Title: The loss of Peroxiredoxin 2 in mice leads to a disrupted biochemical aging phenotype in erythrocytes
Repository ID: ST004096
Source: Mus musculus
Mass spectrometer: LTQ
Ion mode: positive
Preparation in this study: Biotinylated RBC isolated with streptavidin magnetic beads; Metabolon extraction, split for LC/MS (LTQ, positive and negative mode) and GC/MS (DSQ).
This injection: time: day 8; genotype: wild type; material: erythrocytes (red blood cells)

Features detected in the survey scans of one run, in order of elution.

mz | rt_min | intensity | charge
192.1 | 2.66 | 2.2e4 | -
297.0 | 2.66 | 1.1e4 | -
251.1 | 2.66 | 2.2e4 | -
516.2 | 2.66 | 1.2e4 | -
273.1 | 2.66 | 1.2e4 | -
268.1 | 2.67 | 4.9e4 | -
194.1 | 2.67 | 2.9e4 | -
286.1 | 2.67 | 1.3e4 | -
174.1 | 2.68 | 3.7e4 | -
134.2 | 2.68 | 1.6e4 | -
344.1 | 2.68 | 7.0e4 | 1
403.2 | 2.68 | 2.5e4 | -
404.2 | 2.68 | 1.6e4 | -
323.4 | 2.68 | 1.5e4 | -
327.2 | 2.68 | 1.1e4 | -
402.3 | 2.68 | 1.0e4 | -
411.6 | 2.69 | 4.2e4 | 1
121.1 | 2.69 | 3.9e4 | -
357.2 | 2.69 | 3.2e4 | -
258.1 | 2.69 | 2.9e4 | -
259.1 | 2.69 | 1.7e4 | -
295.2 | 2.69 | 1.0e4 | -
162.1 | 2.70 | 2.5e4 | -
227.1 | 2.70 | 1.6e4 | -
209.1 | 2.72 | 4.1e4 | -
178.1 | 2.72 | 2.7e4 | -
235.1 | 2.72 | 2.1e4 | -
369.4 | 2.72 | 1.7e4 | -
105.1 | 2.73 | 3.0e4 | -
330.9 | 2.73 | 2.4e4 | -
334.0 | 2.73 | 2.3e4 | -
329.8 | 2.73 | 2.3e4 | -
384.0 | 2.73 | 1.8e4 | -
378.1 | 2.73 | 1.8e4 | -
654.1 | 2.73 | 1.3e4 | -
359.9 | 2.73 | 1.3e4 | -
231.1 | 2.74 | 8.3e4 | -
259.6 | 2.74 | 6.0e4 | -
350.9 | 2.74 | 3.3e4 | -
158.2 | 2.74 | 3.1e4 | -
851.6 | 2.74 | 2.8e4 | -
367.5 | 2.74 | 2.7e4 | -
380.7 | 2.74 | 2.5e4 | -
655.3 | 2.74 | 2.5e4 | -
271.1 | 2.74 | 2.3e4 | -
625.2 | 2.74 | 2.3e4 | -
651.8 | 2.74 | 2.3e4 | -
285.0 | 2.74 | 2.1e4 | -
308.1 | 2.74 | 2.0e4 | -
113.1 | 2.74 | 2.0e4 | -
408.1 | 2.74 | 1.6e4 | -
332.1 | 2.74 | 1.6e4 | -
365.4 | 2.74 | 1.3e4 | -
522.7 | 2.74 | 1.0e4 | -
320.1 | 2.74 | 1.0e4 | -
305.8 | 2.74 | 6.0e4 | -
222.1 | 2.74 | 4.0e4 | -
415.4 | 2.74 | 3.8e4 | -
366.6 | 2.74 | 3.3e4 | -
414.0 | 2.74 | 2.2e4 | -
344.0 | 2.74 | 2.2e4 | -
370.0 | 2.74 | 1.8e4 | -
368.7 | 2.74 | 1.7e4 | -
341.8 | 2.74 | 1.7e4 | -
260.9 | 2.74 | 1.4e4 | -
385.3 | 2.74 | 1.0e4 | -
375.3 | 2.74 | 1.0e4 | -
287.0 | 2.75 | 2.5e4 | -
653.4 | 2.75 | 2.1e4 | -
284.2 | 2.75 | 1.7e4 | -
282.1 | 2.75 | 1.4e4 | -
259.9 | 2.76 | 3.0e4 | -
384.7 | 2.76 | 1.7e4 | -
371.9 | 2.76 | 1.4e4 | -
385.9 | 2.76 | 1.3e4 | 1
349.8 | 2.76 | 1.1e4 | -
348.0 | 2.76 | 1.1e4 | -
394.5 | 2.77 | 7.3e4 | -
309.2 | 2.77 | 2.4e4 | -
259.1 | 2.77 | 1.2e4 | -
420.1 | 2.77 | 1.2e4 | -
310.0 | 2.77 | 1.0e4 | -
262.1 | 2.77 | 1.7e4 | -
311.2 | 2.77 | 1.1e4 | -
238.2 | 2.77 | 1.0e4 | -
223.1 | 2.78 | 3.4e4 | -
328.1 | 2.78 | 2.3e4 | -
193.1 | 2.78 | 2.0e4 | -
300.1 | 2.78 | 1.6e4 | -
255.2 | 2.78 | 1.5e4 | -
329.3 | 2.78 | 2.0e4 | -
115.2 | 2.78 | 1.7e4 | -
272.1 | 2.78 | 1.6e4 | -
188.1 | 2.79 | 3.4e4 | -
409.2 | 2.79 | 1.8e4 | -
430.2 | 2.80 | 5.6e4 | 1
149.0 | 2.80 | 5.6e4 | -
194.1 | 2.80 | 4.1e4 | -
253.1 | 2.80 | 1.1e4 | -
250.0 | 2.80 | 1.1e4 | -
257.2 | 2.81 | 1.5e4 | -
252.0 | 2.81 | 1.4e4 | -
270.1 | 2.81 | 1.9e4 | -
560.2 | 2.82 | 2.8e4 | 1
318.2 | 2.82 | 1.6e4 | -
286.1 | 2.82 | 1.0e4 | -
340.2 | 2.83 | 5.0e4 | 1
339.2 | 2.83 | 2.5e4 | -
500.2 | 2.83 | 1.0e4 | -
239.1 | 2.83 | 1.9e4 | -
329.2 | 2.83 | 1.5e4 | -
121.1 | 2.84 | 4.2e4 | -
388.2 | 2.85 | 7.3e4 | 1
393.0 | 2.85 | 1.2e4 | -
271.1 | 2.86 | 1.1e4 | -
258.1 | 2.87 | 1.2e4 | -
411.7 | 2.88 | 4.7e4 | -
125.2 | 2.88 | 1.5e4 | -
274.1 | 2.89 | 1.1e4 | -
326.3 | 2.90 | 1.0e4 | -
211.0 | 2.90 | 2.2e4 | -
122.2 | 2.90 | 1.3e4 | -
233.2 | 2.92 | 2.2e4 | -
116.2 | 2.92 | 1.9e4 | -
236.1 | 2.92 | 1.3e4 | -
363.9 | 2.92 | 1.2e4 | -
365.7 | 2.92 | 1.0e4 | -
364.8 | 2.93 | 5.8e4 | 1
347.1 | 2.93 | 2.7e4 | -
381.5 | 2.93 | 1.9e4 | -
348.2 | 2.93 | 1.7e4 | -
415.2 | 2.93 | 2.2e4 | 1
323.3 | 2.93 | 1.3e4 | -
487.2 | 2.94 | 1.5e4 | -
355.2 | 2.94 | 1.4e4 | -
453.8 | 2.94 | 1.3e4 | -
275.3 | 2.94 | 1.8e4 | -
359.2 | 2.94 | 1.5e4 | -
346.0 | 2.94 | 1.3e4 | -
392.0 | 2.94 | 1.0e4 | -
639.9 | 2.95 | 4.7e4 | 1
639.1 | 2.95 | 3.9e4 | -
304.0 | 2.95 | 3.7e4 | -
268.0 | 2.95 | 3.4e4 | -
266.0 | 2.95 | 3.0e4 | -
305.8 | 2.95 | 2.8e4 | -
377.0 | 2.95 | 2.7e4 | -
408.6 | 2.95 | 1.3e4 | -
349.6 | 2.95 | 1.3e4 | -
413.6 | 2.95 | 1.2e4 | -
276.0 | 2.95 | 1.2e4 | -
588.0 | 2.95 | 1.1e4 | 1
127.2 | 2.96 | 8.7e4 | -
140.2 | 2.96 | 3.4e4 | -
141.2 | 2.96 | 3.1e4 | -
162.1 | 2.96 | 2.9e4 | -
160.2 | 2.96 | 2.7e4 | -
144.2 | 2.96 | 2.5e4 | -
101.2 | 2.96 | 2.2e4 | -
372.2 | 2.96 | 1.9e4 | 1
126.2 | 2.96 | 1.8e4 | -
277.2 | 2.96 | 1.6e4 | -
318.3 | 2.96 | 1.6e4 | -
379.1 | 2.96 | 1.5e4 | -
387.9 | 2.96 | 1.4e4 | -
374.8 | 2.96 | 1.3e4 | -
356.1 | 2.96 | 1.3e4 | -
430.8 | 2.96 | 1.2e4 | -
377.8 | 2.96 | 1.1e4 | -
437.9 | 2.96 | 1.1e4 | -
131.2 | 2.97 | 2.3e4 | -
318.0 | 2.97 | 2.1e4 | 1
409.1 | 2.97 | 1.6e4 | -
267.1 | 2.97 | 1.4e4 | -
379.9 | 2.97 | 1.3e4 | -
113.2 | 2.97 | 1.4e4 | -
120.2 | 2.97 | 1.2e4 | -
410.9 | 2.98 | 3.9e4 | -
426.0 | 2.98 | 1.9e4 | -
214.0 | 2.99 | 8.5e4 | -
432.2 | 2.99 | 7.0e4 | 1
219.1 | 2.99 | 4.6e4 | -
215.1 | 2.99 | 3.3e4 | -
143.1 | 2.99 | 3.2e4 | -
216.1 | 2.99 | 2.6e4 | -
232.1 | 2.99 | 2.5e4 | -
612.9 | 2.99 | 9.9e3 | -
142.1 | 2.99 | 6.9e4 | -
213.0 | 2.99 | 5.0e4 | -
163.1 | 2.99 | 3.2e4 | -
189.0 | 3.00 | 3.1e4 | -
446.1 | 3.00 | 2.3e4 | 1
407.3 | 3.00 | 1.4e4 | -
121.1 | 3.01 | 4.3e4 | -
280.1 | 3.02 | 3.0e4 | -
132.2 | 3.02 | 1.9e4 | -
359.2 | 3.02 | 1.4e4 | -
281.2 | 3.02 | 1.1e4 | -
341.0 | 3.02 | 9.9e3 | -
360.2 | 3.02 | 1.2e4 | -
331.1 | 3.02 | 1.2e4 | -
320.1 | 3.02 | 1.2e4 | -
274.0 | 3.02 | 1.1e4 | -
225.1 | 3.03 | 1.6e4 | -
379.0 | 3.05 | 1.1e4 | -
348.2 | 3.08 | 1.2e4 | -
811.9 | 3.08 | 1.0e4 | -
346.2 | 3.09 | 2.4e4 | -
278.1 | 3.10 | 1.6e4 | -
561.1 | 3.10 | 4.0e4 | 1
416.2 | 3.10 | 2.2e4 | -
563.1 | 3.10 | 2.0e4 | 1
233.1 | 3.11 | 1.8e4 | -
321.1 | 3.11 | 1.2e4 | -
476.2 | 3.12 | 7.8e4 | 1
411.3 | 3.13 | 4.9e4 | -
490.3 | 3.13 | 1.4e4 | -
238.2 | 3.13 | 1.2e4 | -
227.0 | 3.14 | 3.2e4 | -
261.0 | 3.15 | 1.0e4 | -
561.2 | 3.17 | 2.7e4 | 1
318.9 | 3.17 | 1.6e4 | -
281.1 | 3.17 | 1.3e4 | -
360.3 | 3.17 | 3.0e4 | 1
632.9 | 3.17 | 2.4e4 | 1
627.4 | 3.17 | 2.4e4 | -
348.1 | 3.17 | 2.3e4 | -
275.2 | 3.17 | 1.3e4 | -
317.3 | 3.17 | 1.3e4 | -
275.9 | 3.18 | 8.2e4 | -
255.1 | 3.18 | 6.7e4 | -
359.2 | 3.18 | 3.3e4 | -
277.0 | 3.18 | 3.1e4 | -
470.6 | 3.18 | 2.4e4 | 1
156.1 | 3.18 | 2.3e4 | -
262.1 | 3.18 | 1.9e4 | -
248.1 | 3.18 | 1.5e4 | -
470.2 | 3.18 | 1.4e4 | -
327.1 | 3.18 | 1.2e4 | -
305.2 | 3.18 | 1.1e4 | -
344.9 | 3.18 | 9.9e3 | -
138.2 | 3.19 | 3.8e4 | -
626.6 | 3.19 | 1.4e4 | -
172.2 | 3.22 | 5.8e4 | -
320.1 | 3.22 | 1.3e4 | -
520.3 | 3.23 | 4.7e4 | 1
226.1 | 3.23 | 2.9e4 | -
412.4 | 3.23 | 1.8e4 | 1
243.0 | 3.23 | 1.6e4 | -
460.2 | 3.23 | 1.4e4 | -
525.3 | 3.23 | 1.0e4 | -
534.2 | 3.24 | 1.3e4 | 1
284.1 | 3.24 | 1.2e4 | -
394.4 | 3.25 | 7.8e4 | -
805.3 | 3.25 | 1.1e4 | -
118.2 | 3.25 | 2.4e4 | -
251.1 | 3.25 | 2.1e4 | -
383.3 | 3.25 | 1.5e4 | -
361.2 | 3.26 | 5.4e4 | 1
811.3 | 3.26 | 1.2e4 | -
349.1 | 3.27 | 1.6e4 | -
517.2 | 3.27 | 1.3e4 | -
296.1 | 3.27 | 1.6e4 | -
295.2 | 3.27 | 1.4e4 | -
410.6 | 3.29 | 3.8e4 | -
101.2 | 3.29 | 1.9e4 | -
409.2 | 3.29 | 1.7e4 | -
413.1 | 3.30 | 1.0e4 | -
315.2 | 3.31 | 1.4e4 | -
316.2 | 3.31 | 1.0e4 | -
560.2 | 3.32 | 1.5e4 | -
129.1 | 3.33 | 5.2e4 | -
564.3 | 3.33 | 4.2e4 | -
148.2 | 3.33 | 3.3e4 | -
425.9 | 3.33 | 2.1e4 | -
504.2 | 3.35 | 1.4e4 | 1
578.3 | 3.35 | 1.3e4 | 1
208.1 | 3.37 | 3.2e4 | -
278.2 | 3.38 | 1.8e4 | -
252.1 | 3.38 | 1.2e4 | -
233.3 | 3.39 | 3.2e4 | -
221.1 | 3.39 | 1.6e4 | -
412.7 | 3.39 | 1.4e4 | -
104.2 | 3.40 | 4.9e4 | -
410.8 | 3.40 | 4.7e4 | -
229.1 | 3.40 | 3.8e4 | -
161.0 | 3.40 | 3.0e4 | -
269.1 | 3.40 | 1.9e4 | -
331.0 | 3.40 | 1.5e4 | -
275.0 | 3.40 | 1.4e4 | -
289.1 | 3.40 | 1.2e4 | -
210.0 | 3.40 | 6.6e4 | -
174.1 | 3.40 | 4.7e4 | -
209.1 | 3.40 | 3.1e4 | -
301.0 | 3.40 | 2.9e4 | -
267.1 | 3.40 | 1.5e4 | -
566.6 | 3.40 | 1.4e4 | 1
812.0 | 3.40 | 1.2e4 | 1
305.2 | 3.40 | 1.1e4 | -
211.0 | 3.41 | 4.6e4 | -
302.0 | 3.41 | 1.5e4 | -
192.1 | 3.43 | 4.0e4 | -
608.3 | 3.43 | 3.6e4 | -
119.1 | 3.43 | 2.3e4 | -
146.1 | 3.43 | 2.4e4 | -
378.0 | 3.44 | 2.7e4 | -
377.1 | 3.44 | 2.1e4 | -
412.5 | 3.44 | 1.9e4 | -
378.9 | 3.44 | 1.9e4 | 1
383.3 | 3.44 | 1.6e4 | -
361.2 | 3.44 | 1.5e4 | -
384.2 | 3.44 | 1.3e4 | -
257.1 | 3.44 | 1.2e4 | -
805.5 | 3.44 | 1.2e4 | -
407.7 | 3.45 | 1.2e4 | -
392.1 | 3.45 | 1.1e4 | -
413.3 | 3.45 | 1.1e4 | -
394.4 | 3.47 | 8.0e4 | -
176.1 | 3.47 | 4.9e4 | -
159.1 | 3.47 | 3.3e4 | -
409.0 | 3.47 | 2.0e4 | -
385.3 | 3.47 | 1.2e4 | -
157.1 | 3.48 | 3.9e4 | -
158.2 | 3.48 | 2.5e4 | -
273.2 | 3.48 | 2.4e4 | -
409.8 | 3.48 | 2.1e4 | -
128.2 | 3.48 | 1.9e4 | -
261.1 | 3.48 | 1.4e4 | -
308.2 | 3.48 | 1.0e4 | -
826.4 | 3.48 | 1.0e4 | -
250.3 | 3.48 | 1.2e4 | -
464.1 | 3.50 | 3.0e4 | 1
453.9 | 3.50 | 2.5e4 | -
177.0 | 3.51 | 3.5e4 | -
175.0 | 3.51 | 4.6e4 | -
335.2 | 3.51 | 3.2e4 | 1
652.3 | 3.51 | 2.0e4 | 1
411.7 | 3.53 | 6.6e4 | -
178.1 | 3.53 | 3.7e4 | -
326.3 | 3.53 | 1.0e4 | -
419.2 | 3.54 | 4.1e4 | 1
329.4 | 3.54 | 3.4e4 | -
313.0 | 3.54 | 3.1e4 | -
266.1 | 3.54 | 1.7e4 | -
230.1 | 3.54 | 1.6e4 | -
314.0 | 3.54 | 1.4e4 | -
613.3 | 3.54 | 1.3e4 | -
240.9 | 3.55 | 5.2e4 | -
448.0 | 3.55 | 4.7e4 | -
598.9 | 3.55 | 3.5e4 | -
228.1 | 3.55 | 2.3e4 | -
344.1 | 3.55 | 1.7e4 | -
400.2 | 3.55 | 1.6e4 | -
253.1 | 3.55 | 1.5e4 | -
305.1 | 3.55 | 1.1e4 | -
346.2 | 3.55 | 1.0e4 | -
315.9 | 3.56 | 8.0e4 | 1
580.1 | 3.56 | 7.9e4 | 1
423.2 | 3.56 | 7.6e4 | -
448.8 | 3.56 | 5.0e4 | -
219.1 | 3.56 | 4.4e4 | -
611.9 | 3.56 | 3.6e4 | 1
226.1 | 3.56 | 3.5e4 | -
563.9 | 3.56 | 2.7e4 | 1
428.2 | 3.56 | 2.7e4 | -
413.2 | 3.56 | 2.3e4 | -
758.8 | 3.56 | 1.9e4 | -
328.2 | 3.56 | 1.8e4 | -
399.2 | 3.56 | 1.7e4 | -
459.6 | 3.56 | 1.4e4 | -
616.1 | 3.56 | 1.3e4 | -
359.3 | 3.56 | 8.5e4 | -
594.0 | 3.56 | 8.3e4 | -
446.9 | 3.56 | 8.1e4 | -
596.9 | 3.56 | 7.6e4 | 1
594.9 | 3.56 | 7.3e4 | -
579.1 | 3.56 | 6.6e4 | -
595.9 | 3.56 | 6.6e4 | -
426.2 | 3.56 | 5.6e4 | -
424.2 | 3.56 | 5.1e4 | -
416.2 | 3.56 | 4.7e4 | -
602.7 | 3.56 | 3.8e4 | -
604.9 | 3.56 | 3.7e4 | 1
430.7 | 3.56 | 2.9e4 | -
611.3 | 3.56 | 2.6e4 | -
444.0 | 3.56 | 2.4e4 | -
422.1 | 3.56 | 2.4e4 | -
414.9 | 3.56 | 2.4e4 | -
563.1 | 3.56 | 2.3e4 | -
333.1 | 3.56 | 2.0e4 | -
455.5 | 3.56 | 2.0e4 | -
364.8 | 3.56 | 1.8e4 | 1
407.6 | 3.56 | 1.8e4 | -
117.2 | 3.56 | 1.7e4 | -
436.4 | 3.56 | 1.6e4 | -
337.0 | 3.56 | 1.5e4 | -
372.6 | 3.56 | 1.5e4 | 1
540.1 | 3.56 | 1.3e4 | -
338.0 | 3.56 | 1.3e4 | -
600.7 | 3.56 | 1.2e4 | -
